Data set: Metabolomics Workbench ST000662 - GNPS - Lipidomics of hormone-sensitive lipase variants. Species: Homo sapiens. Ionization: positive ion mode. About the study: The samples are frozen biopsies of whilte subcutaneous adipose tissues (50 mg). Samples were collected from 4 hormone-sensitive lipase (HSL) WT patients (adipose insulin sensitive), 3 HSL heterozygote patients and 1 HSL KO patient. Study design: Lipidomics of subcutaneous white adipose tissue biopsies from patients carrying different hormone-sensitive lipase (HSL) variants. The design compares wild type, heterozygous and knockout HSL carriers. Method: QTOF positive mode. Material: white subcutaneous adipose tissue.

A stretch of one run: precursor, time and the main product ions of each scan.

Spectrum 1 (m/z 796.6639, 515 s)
796.6606;1.000
779.6609;0.017
761.6630;0.009
747.6088;0.029
603.0313;0.015
579.5292;0.017
579.4941;0.017
578.5235;0.011
577.5166;0.128
551.4628;0.039
537.4451;0.029
523.3967;0.293
522.4215;0.012
521.4538;0.028
514.3986;0.012
509.4554;0.048
497.3826;0.130
495.4414;0.018
491.3761;0.011
184.0735;0.010

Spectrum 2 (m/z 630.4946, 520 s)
628.4798;0.091
294.2151;0.802
293.2117;1.000
276.2041;0.058
275.2013;0.066
262.2537;0.110
99.0827;0.043

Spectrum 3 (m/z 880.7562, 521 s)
880.7535;1.000
862.7482;0.019
845.7220;0.285
827.7126;0.049
721.5965;0.179
617.5097;0.032
607.4905;0.019
589.4815;0.508
561.4518;0.043
551.5027;0.336
507.4031;0.055
467.3723;0.066
277.2165;0.051
184.0739;0.017

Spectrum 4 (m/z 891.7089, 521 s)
891.7105;1.000
874.7193;0.054
873.7145;0.019
856.7099;0.020
637.4795;0.006
632.4960;0.090
631.4927;0.034
620.4960;0.010
618.4795;0.040
617.4779;0.021
613.4819;0.111
611.4662;0.172
609.4515;0.023
606.4790;0.029
605.4760;0.013
604.4623;0.011
603.4611;0.005
599.5030;0.115
597.4858;0.060
592.4642;0.070
591.4615;0.044
589.4832;0.007
587.4681;0.005
578.5227;0.007
564.5054;0.066
563.5020;0.033
294.2157;0.013
293.2127;0.026
277.2166;0.032
275.2007;0.017
219.1754;0.017

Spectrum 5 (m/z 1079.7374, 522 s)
1079.7467;1.000
906.7679;0.124
906.6777;0.066
888.7852;0.017
888.7609;0.049
871.7393;0.087
870.7491;0.036
853.7329;0.029
843.7310;0.017
788.6783;0.041
771.6481;0.024
747.6107;0.411
615.4975;0.425
597.4959;0.020
589.4818;0.377
587.5002;0.050
577.5180;0.461
561.4907;0.030
517.4334;0.034
509.3816;0.019
507.4045;0.029
493.3860;0.028
491.3759;0.193
467.3722;0.034
435.3486;0.047
417.3323;0.029
399.3295;0.031
351.2549;0.024
313.2749;0.031
277.2183;0.102
265.2572;0.025
259.2093;0.028
241.1993;0.018
239.2419;0.018
195.0365;0.544
116.9700;0.033

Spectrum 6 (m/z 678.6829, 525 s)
678.6840;1.000
661.6276;0.020
661.5940;0.055
661.4565;0.016
660.6572;0.110
660.6044;0.013
643.5950;0.059
620.6339;0.029
618.1924;0.016
580.5388;0.044
535.3205;0.009
391.3066;0.022
390.3085;0.010
316.2656;0.010
293.3024;0.011
266.2793;0.010
184.0863;0.009
133.0874;0.015
59.0647;0.226

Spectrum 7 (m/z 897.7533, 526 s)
897.7507;1.000
879.7421;0.136
783.6489;0.040
773.6277;0.036
641.5128;0.015
617.5126;0.044
615.4979;0.456
613.4819;0.070
603.5340;0.199
277.2172;0.046

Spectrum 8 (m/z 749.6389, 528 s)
749.6342;1.000
747.2373;0.008
732.6099;0.016
731.6392;0.008
713.5662;0.042
689.5532;0.010
632.6392;0.010
578.5211;0.007
577.5159;0.010
550.4894;0.007
543.4376;0.014
493.3898;0.045
467.3715;0.022
435.3459;0.005
433.3603;0.026
432.3530;0.014
351.2578;0.006
321.2123;0.008
59.0648;0.170

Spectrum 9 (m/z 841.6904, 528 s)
841.6884;1.000
839.0162;0.012
615.4965;0.021
613.4818;0.278
589.4819;0.009
587.4658;0.095
585.4496;0.089
561.4509;0.147
559.4352;0.080
549.4870;0.162
547.4713;0.164
277.2169;0.085
275.2009;0.026
219.1749;0.035

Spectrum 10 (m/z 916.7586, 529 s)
916.7520;1.000
899.7302;0.096
898.7449;0.017
881.7325;0.130
645.5089;0.008
643.4922;0.020
633.5024;0.007
631.4896;0.134
629.4747;0.195
619.4899;0.131
617.4745;0.146
616.5000;0.007
615.4841;0.010
605.4723;0.006
603.5293;0.021
603.4611;0.008
601.5087;0.016
600.5023;0.009
599.4999;0.007
591.5361;0.008
589.5165;0.177
575.4993;0.007
563.5015;0.010
293.2101;0.063

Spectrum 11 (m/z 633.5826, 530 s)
615.6250;0.418
603.6238;0.107
369.3917;0.034
295.2192;0.031
294.2150;0.066
293.2104;0.077
283.2828;0.136
282.2793;0.173
265.2725;0.819
264.2690;1.000
253.2719;0.077
252.2682;0.113

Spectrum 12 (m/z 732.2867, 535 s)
715.5834;0.351
714.5849;0.245
672.5998;0.374
672.5781;0.203
630.5366;0.061
599.5040;0.075
591.5589;0.089
549.5157;0.079
549.4869;0.611
547.4731;0.111
532.5050;0.120
525.4783;0.056
524.4146;0.063
523.4629;0.112
523.4270;0.056
521.4564;0.146
515.4202;0.097
509.4558;1.000
506.4956;0.082
501.3803;0.130
495.4402;0.054
494.4475;0.061
487.3754;0.286
473.3585;0.315
467.4099;0.053
461.3549;0.118
459.3634;0.052
459.3437;0.192
411.3533;0.050
391.3296;0.109
257.1210;0.075
215.1820;0.063
184.0733;0.515
165.0926;0.205
161.1326;0.076
120.9925;0.071

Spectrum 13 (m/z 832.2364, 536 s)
832.2380;1.000
815.6760;0.049
815.2085;0.013
797.6672;0.011
638.1571;0.012
615.4932;0.018
601.5128;0.015
600.5034;0.009
577.1251;0.028
575.4990;0.027
561.4548;0.010
559.4313;0.012
535.4382;0.013
533.4161;0.017
521.4547;0.021
519.4374;0.009
503.1089;0.048
429.0886;0.043
415.0378;0.033
400.9888;0.009
355.0705;0.278
341.0202;0.038
295.1024;0.009
281.0518;0.087
267.0002;0.020
221.0844;0.049
207.0340;0.010
184.0738;0.014
147.0672;0.011

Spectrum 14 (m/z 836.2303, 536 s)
836.2365;0.396
819.6962;0.321
818.6957;0.062
801.6951;0.226
619.5266;0.223
593.5128;0.038
591.4952;0.596
590.4852;0.080
577.5161;0.179
576.5047;0.030
575.5025;0.180
573.4830;0.060
565.4802;0.203
563.4653;0.586
562.4547;0.110
561.4482;0.048
551.4949;0.048
550.4921;0.039
549.4862;1.000
548.4725;0.031
547.4689;0.118
545.4542;0.087
539.4541;0.039
538.4557;0.041
537.4494;0.579
536.4395;0.050
525.4809;0.032
524.4730;0.054
523.4681;0.201
522.4596;0.033
521.4546;0.267
519.4427;0.057
357.0698;0.042

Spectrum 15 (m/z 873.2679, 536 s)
873.2637;0.571
856.7099;1.000
855.7386;0.445
838.6909;0.087
631.4958;0.058
619.5226;0.063
617.5139;0.723
616.4998;0.101
614.4800;0.199
613.4818;0.081
604.5422;0.107
603.5341;0.124
601.5155;0.146
600.5025;0.094
599.4962;0.077
593.5093;0.071
591.4888;0.171
589.4814;0.462
588.4810;0.057
579.5294;0.432
578.5199;0.126
577.5162;0.213
576.4697;0.261
575.4992;0.345
575.4639;0.074
574.4515;0.149
573.4533;0.103
564.4902;0.047
562.4879;0.153
561.4874;0.089
549.4840;0.254
547.4683;0.261
523.4692;0.235
521.4567;0.277
277.2151;0.137
195.0359;0.071

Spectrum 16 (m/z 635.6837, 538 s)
633.6402;0.037
617.6409;1.000
369.3916;0.203
368.3886;0.132
285.2984;0.076
284.2944;0.086
267.2879;0.375
266.2847;0.483

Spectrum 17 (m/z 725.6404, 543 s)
725.6365;1.000
708.6396;0.024
707.7015;0.026
606.5507;0.026
549.4867;0.102
538.4971;0.013
524.5348;0.013
523.4664;0.017
522.4550;0.028
521.4553;0.350
508.4397;0.014
495.4376;0.056
494.4375;0.013
493.4250;0.386
467.4091;0.184
465.3946;0.241
439.3782;0.190
437.3619;0.122
427.3664;0.021
426.3586;0.016
425.3548;0.024
424.3495;0.024
411.3470;0.203
362.2777;0.017
265.2536;0.040
257.2114;0.013
247.2414;0.017
237.2241;0.017
211.2064;0.025
209.1912;0.014
183.1761;0.062
155.1445;0.041
135.1183;0.021
123.1171;0.015
121.1029;0.016
59.0645;0.158

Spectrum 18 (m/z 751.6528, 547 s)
751.6533;1.000
749.2742;0.009
734.6299;0.012
733.7038;0.006
730.7000;0.006
562.4803;0.008
552.5045;0.008
550.4730;0.010
549.4689;0.010
545.4545;0.008
534.4442;0.007
524.5237;0.008
522.5160;0.010
520.5120;0.013
495.3437;0.006
494.4912;0.007
493.4135;0.009
492.4030;0.009
491.3987;0.007
478.3599;0.006
477.3814;0.008
454.3933;0.013
453.3808;0.014
452.3816;0.006
451.3658;0.005
59.0649;0.178

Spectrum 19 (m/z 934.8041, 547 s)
934.7997;1.000
931.8324;0.017
917.7196;0.068
916.7928;0.015
899.7661;0.367
881.7557;0.117
817.6847;0.015
799.6780;0.039
775.6409;0.061
759.6437;0.012
661.5289;0.023
660.5236;0.012
643.5266;0.036
635.5176;0.040
634.5090;0.015
633.5015;0.031
617.5119;0.262
615.4966;0.318
605.5486;0.348
603.5318;0.025
599.5012;0.018
597.4844;0.012
589.4807;0.028
577.5165;0.020
561.4521;0.016
535.4334;0.077
533.4193;0.078
521.4191;0.014
507.4040;0.012
495.4033;0.061
493.3879;0.067
491.3720;0.022
341.3064;0.012
339.2895;0.012
277.2167;0.060
259.2060;0.015

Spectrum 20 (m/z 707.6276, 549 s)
707.6316;1.000
705.3789;0.076
689.5233;0.038
647.4354;0.046
602.5204;0.026
601.5328;0.053
549.4935;0.025
425.3763;0.195
407.3597;0.022
365.2712;0.021
339.3113;0.033
327.3068;0.020
303.2705;0.019
287.2369;0.024
283.2416;0.036
271.2387;0.023
257.2281;0.023
217.1924;0.032
203.1840;0.026
191.1802;0.020
187.1536;0.044
185.0756;0.020
184.0744;0.080
177.1653;0.036
175.1500;0.024
163.1503;0.043
149.1310;0.026
147.1147;0.022
145.1041;0.019
123.1222;0.039
121.1050;0.049
119.0840;0.020
109.1027;0.021
107.0884;0.026
95.0927;0.042
59.0658;0.039

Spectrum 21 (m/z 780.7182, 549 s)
603.5344;0.037
577.5183;1.000
549.4882;0.136
523.4709;0.207
521.4571;0.073
507.4041;0.050
495.4399;0.054
262.2546;0.030

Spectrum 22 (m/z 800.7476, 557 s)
800.7416;1.000
783.6468;0.050
782.7372;0.351
601.5164;0.030
599.5025;0.133
577.5085;0.169
576.5051;0.115
575.5029;0.032
573.4862;0.026
571.4698;0.030
564.5349;0.017
562.5174;0.027
546.5232;0.038
545.4531;0.027
544.5090;0.043
543.4372;0.022
540.5338;0.073
538.5180;0.101
536.5015;0.028
527.4014;0.056
526.3970;0.045
522.5240;0.213
520.5074;0.280
518.4915;0.081
517.4222;0.043
505.4244;0.035
503.4056;0.084
502.4981;0.032
502.3958;0.031
501.3923;0.024
500.4812;0.038
493.4228;0.028
491.4072;0.057
489.3919;0.026
284.2953;0.028
262.2534;0.041

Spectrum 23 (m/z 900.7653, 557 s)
900.7610;1.000
893.7177;0.071
883.7401;0.295
882.7546;0.022
865.7196;0.019
858.7578;0.015
627.4847;0.021
620.5186;0.011
619.5209;0.015
618.5085;0.041
617.5040;0.039
616.5015;0.023
615.4966;0.053
613.4814;0.077
606.5461;0.009
605.5389;0.016
604.5325;0.031
603.4946;0.081
602.5180;0.044
601.4948;0.112
600.5073;0.011
599.4981;0.014
591.5309;0.014
589.5156;0.067
587.5002;0.017
578.5212;0.024
577.5150;0.020
576.5070;0.031
575.5044;0.024
277.2166;0.030

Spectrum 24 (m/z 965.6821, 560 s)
965.6783;0.881
962.7033;0.043
948.7676;0.863
947.7763;0.138
930.7621;0.174
897.7522;0.141
683.5203;0.125
668.5290;0.113
667.5223;0.047
666.5146;0.288
665.5120;0.143
654.5531;0.088
652.5388;0.117
651.5358;0.048
650.5247;0.085
620.5308;0.130
618.5198;0.191
617.5110;0.158
616.5008;0.153
615.4965;0.087
604.5362;0.077
603.5378;0.108
602.5222;0.121
601.5143;0.044
277.2168;0.050
195.0369;1.000
116.9688;0.055

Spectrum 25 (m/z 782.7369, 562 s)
782.7346;1.000
765.6557;0.023
551.5021;0.206
523.4718;0.749
509.4210;0.024
502.4986;0.133
500.4827;0.081
495.4413;0.063
264.2695;0.183
262.2540;0.119

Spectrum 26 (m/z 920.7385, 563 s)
920.7391;1.000
903.7891;0.051
885.7794;0.458
867.7684;0.034
638.4833;0.014
621.5358;0.014
605.5394;0.101
604.5364;0.092
603.5259;0.262
602.5212;0.221
601.5172;0.093
577.5157;0.021
575.5002;0.019

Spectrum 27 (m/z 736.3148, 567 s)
701.5765;0.063
676.2307;0.034
603.5344;0.053
577.5124;0.035
575.5009;0.175
551.4996;0.056
549.4828;0.090
547.4648;0.119
523.4731;0.130
521.4557;0.090
519.4398;1.000
495.4400;0.067
493.4240;0.049
491.4103;0.191
467.4055;0.053
465.3883;0.065
463.4468;0.052
463.3797;0.228
439.3761;0.463
437.3611;0.166
435.3493;0.037
265.2515;0.036
263.2364;0.050

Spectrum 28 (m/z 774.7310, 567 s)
774.7296;1.000
575.4991;0.037
551.5025;0.206
547.4677;0.051
546.5228;0.057
538.5195;0.102
536.5027;0.193
521.4531;0.034
520.5085;0.867
519.4365;0.047
518.4929;0.077
501.3934;0.094
493.4207;0.035
491.4064;0.032
467.4061;0.044
465.3901;0.033
300.2899;0.071
282.2792;0.054

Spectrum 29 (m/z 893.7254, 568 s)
890.9542;0.040
876.7641;0.647
875.7556;0.042
858.7601;0.988
840.7511;0.095
622.5360;0.037
621.5320;0.033
620.5233;0.824
619.5201;0.790
618.5160;0.360
617.5114;0.068
606.5492;0.225
605.5445;0.133
604.5363;1.000
603.5324;0.427
602.5203;0.487
601.5164;0.226
596.5203;0.080
595.5187;0.097
594.5095;0.570
593.5045;0.526
592.4995;0.358
591.4946;0.137
580.5270;0.374
579.5239;0.473
578.5198;0.961
577.5153;0.519
576.5054;0.809
575.5021;0.386
574.4894;0.205
573.4852;0.118
339.2892;0.032

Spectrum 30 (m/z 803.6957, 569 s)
786.6667;0.154
785.7558;0.761
602.5211;0.091
600.5055;0.080
588.5068;0.040
586.4890;0.080
565.5363;0.076
564.5344;0.040
560.4753;0.071
547.5276;0.107
546.5228;0.047
546.4589;0.107
544.4446;0.062
541.5384;0.383
540.5347;0.227
539.5214;0.097
538.5179;0.054
532.4422;0.044
523.5273;1.000
522.5241;0.620
521.5121;0.280
520.5077;0.160
518.4277;0.057
508.4431;0.146
507.4393;0.090
506.4283;0.171
505.5175;0.096
505.4252;0.105
504.5124;0.060
504.4127;0.070
503.4072;0.047
302.3064;0.049
285.2992;0.052
284.2960;0.107
266.2853;0.058
256.2646;0.049

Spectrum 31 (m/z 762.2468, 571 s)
745.6281;0.061
577.5134;0.221
575.4986;0.189
573.4861;0.101
563.5015;0.159
552.5299;0.080
549.4850;0.142
547.4744;0.105
545.4525;0.157
538.5204;0.056
537.4925;0.064
535.4713;0.423
534.5247;0.587
524.5034;0.323
521.4538;0.144
520.5069;1.000
519.4438;0.135
517.4227;0.178
509.4534;0.137
507.4374;0.243
506.4943;0.198
495.4471;0.055
493.4214;0.376
491.4067;0.098
489.3962;0.208
481.4261;0.273
479.4091;0.106
467.4092;0.200
465.3929;0.341
463.3778;0.133
453.3927;0.276
314.3056;0.055
300.2896;0.107
282.2789;0.072
268.2647;0.082
184.0744;0.323

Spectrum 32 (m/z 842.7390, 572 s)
840.0350;0.073
825.6877;0.907
807.6788;0.092
627.5262;0.056
625.5092;0.372
624.5060;0.216
601.5068;0.067
599.4966;0.116
598.4909;0.056
597.4816;0.163
596.4756;0.058
575.4945;0.122
574.4901;0.097
573.4854;0.238
571.4661;0.210
570.4603;0.073
569.4539;0.071
549.4796;0.053
548.4756;0.060
547.4670;0.248
546.4579;0.102
545.4517;0.428
544.4425;0.248
543.4346;0.146
523.4630;0.199
522.4590;0.187
521.4467;0.923
520.4433;1.000
519.4401;0.376
338.2769;0.052
337.2733;0.057
288.2410;0.078
287.2379;0.087
270.2304;0.053
257.2115;0.059
203.1793;0.056

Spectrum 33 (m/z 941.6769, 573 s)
941.6702;0.152
924.7692;1.000
923.7621;0.074
906.7615;0.145
668.5312;0.144
667.5311;0.048
659.5262;0.032
644.5345;0.049
643.5272;0.033
642.5172;0.257
641.5134;0.141
640.5007;0.071
639.4911;0.040
628.5342;0.109
627.5335;0.041
626.5206;0.065
620.5319;0.076
619.5286;0.067
617.5098;0.393
616.4943;0.036
614.4794;0.034
604.5374;0.143
603.5323;0.228
602.5229;0.058
601.5158;0.047
599.5004;0.053
593.5114;0.090
591.4955;0.305
589.4820;0.066
578.5189;0.077
577.5150;0.361
575.5003;0.227
339.2878;0.033
313.2764;0.033
279.2321;0.040
195.0365;0.546

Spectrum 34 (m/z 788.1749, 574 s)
773.6589;0.231
771.6389;0.343
605.5580;0.215
603.5344;0.458
601.5132;0.208
599.5031;0.221
577.5193;0.257
575.4960;0.373
573.4840;0.389
571.4659;0.130
565.5162;0.418
550.5164;0.367
549.4868;0.377
547.4677;0.167
543.4437;0.316
534.5227;1.000
532.5117;0.177
523.4813;0.142
521.4532;0.419
520.5090;0.325
519.4375;0.251
517.4220;0.414
515.4044;0.476
506.4931;0.453
501.3912;0.146
495.4391;0.204
493.4167;0.514
491.4096;0.548
489.3965;0.389
467.4098;0.341
268.2649;0.269
265.2698;0.178
264.2657;0.115
261.2203;0.144
250.2507;0.248
184.0736;0.484

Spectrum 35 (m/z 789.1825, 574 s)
772.6611;0.448
606.5586;0.325
605.5543;0.396
604.5298;0.418
601.5143;0.562
575.4998;0.991
574.4780;0.261
573.4849;0.645
571.4724;0.307
566.5234;0.636
565.5107;0.272
552.5283;0.354
551.5179;0.781
550.4952;0.282
548.4733;0.308
547.4717;0.507
545.4478;0.262
535.5250;0.673
534.5204;1.000
533.5153;0.360
533.4228;0.264
522.4520;0.297
521.5098;0.276
521.4526;0.303
519.4387;0.879
517.4223;0.621
516.4073;0.307
515.4124;0.525
506.4928;0.504
495.4382;0.514
493.4240;0.751
492.4075;0.537
491.4091;0.396
268.2607;0.284
250.2532;0.330
184.0723;0.389

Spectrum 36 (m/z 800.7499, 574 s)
800.7566;0.104
798.1458;0.087
795.6415;0.131
782.6700;0.433
618.5161;0.050
600.5049;1.000
599.5006;0.321
577.5165;0.927
574.4879;0.064
562.5167;0.102
546.4555;0.069
544.4788;0.163
543.4742;0.053
538.5169;0.053
527.4072;0.338
526.4677;0.119
525.4667;0.050
522.4588;0.189
521.4550;0.103
520.5059;0.446
520.4451;0.115
519.4402;0.067
518.4899;0.111
518.4275;0.146
517.4227;0.076
501.3914;0.241
262.2241;0.052
261.2210;0.089
257.2106;0.061
161.1318;0.073

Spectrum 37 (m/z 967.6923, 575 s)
967.6891;0.772
950.7872;0.255
932.7726;0.057
668.5299;0.110
667.5316;0.048
666.5090;0.031
620.5267;0.037
604.5374;0.069
603.5303;0.045
598.4851;0.033
195.0357;1.000
116.9688;0.061

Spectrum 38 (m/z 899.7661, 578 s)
899.7623;1.000
897.7429;0.017
896.9143;0.015
643.5263;0.059
619.5242;0.014
617.5117;0.385
615.4965;0.444
605.5480;0.407
603.5303;0.027
601.5152;0.014
589.4804;0.030
277.2165;0.177
179.1431;0.042

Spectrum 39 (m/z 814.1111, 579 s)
799.6850;0.724
797.6586;0.509
796.7317;0.084
781.6674;0.228
687.6057;0.058
619.1902;0.055
603.5223;0.128
601.5175;0.127
599.4965;0.406
597.4872;0.407
591.5303;1.000
577.5385;0.089
577.5104;0.125
575.5010;0.167
571.4644;0.089
569.4590;0.195
549.4745;0.087
547.4706;0.274
543.4423;0.136
541.4451;0.104
541.4207;0.207
534.5211;0.513
532.5126;0.120
527.4114;0.135
525.4783;0.221
521.4551;0.208
519.4420;0.464
517.4211;0.540
515.4111;0.356
493.4271;0.156
467.4119;0.212
313.2511;0.059
261.2210;0.152
243.2144;0.093
184.0720;0.138
161.1325;0.135

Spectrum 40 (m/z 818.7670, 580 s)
816.1180;0.064
801.6871;0.747
783.6745;0.138
603.5243;0.193
602.5205;0.121
601.5102;0.809
600.5060;0.473
599.5007;0.116
577.5095;0.081
576.5042;0.058
575.4957;0.297
574.4900;0.162
573.4816;0.277
572.4751;0.139
571.4702;0.036
549.4809;0.158
548.4741;0.094
547.4648;0.318
546.4591;0.193
545.4520;0.344
544.4442;0.166
543.4395;0.050
523.4628;0.453
522.4590;0.454
521.4498;1.000
520.4435;0.738
519.4362;0.582
518.4283;0.306
517.4236;0.107
264.2407;0.031
263.2356;0.058
262.2254;0.051
261.2215;0.052
